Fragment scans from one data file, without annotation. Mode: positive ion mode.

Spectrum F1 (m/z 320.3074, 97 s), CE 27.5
102.1275, int 1.000
219.1870, int 0.117

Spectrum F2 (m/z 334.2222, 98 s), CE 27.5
68.9179, int 0.636
164.9201, int 1.000

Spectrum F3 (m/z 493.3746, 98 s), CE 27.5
102.1276, int 1.000

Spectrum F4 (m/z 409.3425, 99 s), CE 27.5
67.0543, int 0.627
85.0283, int 0.433
109.1010, int 0.634
119.0854, int 0.458
133.1008, int 0.509
189.1636, int 1.000

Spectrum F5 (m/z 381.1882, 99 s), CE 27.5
68.9979, int 0.043
309.1664, int 0.208
381.1875, int 1.000

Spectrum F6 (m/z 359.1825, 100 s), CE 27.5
85.0283, int 0.622
359.1819, int 1.000

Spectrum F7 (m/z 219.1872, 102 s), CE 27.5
68.8966, int 0.031
73.0283, int 0.043
87.0440, int 0.099
149.0592, int 0.040
203.1431, int 0.077
219.1892, int 1.000

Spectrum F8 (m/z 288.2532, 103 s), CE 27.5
85.0281, int 0.438
183.1743, int 0.529
288.2523, int 1.000

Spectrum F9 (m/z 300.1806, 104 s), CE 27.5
85.0283, int 1.000
139.0750, int 0.539
300.1787, int 0.988

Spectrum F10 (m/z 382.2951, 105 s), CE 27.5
87.0440, int 1.000

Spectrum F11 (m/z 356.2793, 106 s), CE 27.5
85.0282, int 1.000
356.2791, int 0.651

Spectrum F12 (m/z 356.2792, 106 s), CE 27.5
85.0283, int 1.000
356.2795, int 0.675

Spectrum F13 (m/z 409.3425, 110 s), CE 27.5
67.0544, int 0.907
109.1010, int 0.942
119.0854, int 0.678
133.1011, int 0.767
189.1637, int 1.000

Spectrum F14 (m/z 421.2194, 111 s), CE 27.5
421.2188, int 1.000

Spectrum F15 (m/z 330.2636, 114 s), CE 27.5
98.9840, int 1.000
99.0439, int 0.249
176.9891, int 0.121
330.2626, int 0.093

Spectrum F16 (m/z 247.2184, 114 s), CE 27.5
247.2182, int 1.000
247.2457, int 0.648

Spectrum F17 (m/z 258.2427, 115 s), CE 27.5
199.1690, int 1.000
258.2424, int 0.365

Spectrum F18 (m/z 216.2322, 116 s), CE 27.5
58.0654, int 0.068
87.0438, int 0.059
100.0755, int 0.107
111.0440, int 0.128
155.0701, int 0.223
156.1494, int 0.185
173.0807, int 0.137
198.1850, int 0.067
216.2319, int 1.000

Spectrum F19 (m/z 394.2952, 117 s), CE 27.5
85.0283, int 1.000
394.2948, int 0.995

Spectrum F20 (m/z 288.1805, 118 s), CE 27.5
81.0698, int 0.334
85.0283, int 1.000
288.1797, int 0.867

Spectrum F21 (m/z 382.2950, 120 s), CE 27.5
85.0282, int 1.000
87.0438, int 0.781
98.3439, int 0.720
382.2939, int 0.906

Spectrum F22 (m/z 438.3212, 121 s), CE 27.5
85.0281, int 0.369
386.3130, int 0.321
403.3391, int 0.309
438.3219, int 1.000

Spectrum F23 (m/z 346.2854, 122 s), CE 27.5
85.0283, int 0.976
86.0317, int 0.501
87.0326, int 0.198
301.1793, int 0.312
346.2852, int 1.000

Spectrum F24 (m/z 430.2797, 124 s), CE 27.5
83.0854, int 1.000

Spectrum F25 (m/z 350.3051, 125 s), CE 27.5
180.8942, int 1.000

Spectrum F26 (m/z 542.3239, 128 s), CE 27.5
59.0605, int 0.460
69.1042, int 0.279
184.0732, int 1.000

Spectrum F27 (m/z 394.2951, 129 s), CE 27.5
85.0282, int 1.000
394.2939, int 0.877

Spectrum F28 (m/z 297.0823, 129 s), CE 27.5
281.0509, int 0.568
283.0301, int 1.000

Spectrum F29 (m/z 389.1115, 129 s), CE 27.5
223.0632, int 1.000

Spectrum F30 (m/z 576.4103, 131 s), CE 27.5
69.0228, int 0.596
69.0693, int 0.647
89.0596, int 1.000
133.0855, int 0.734
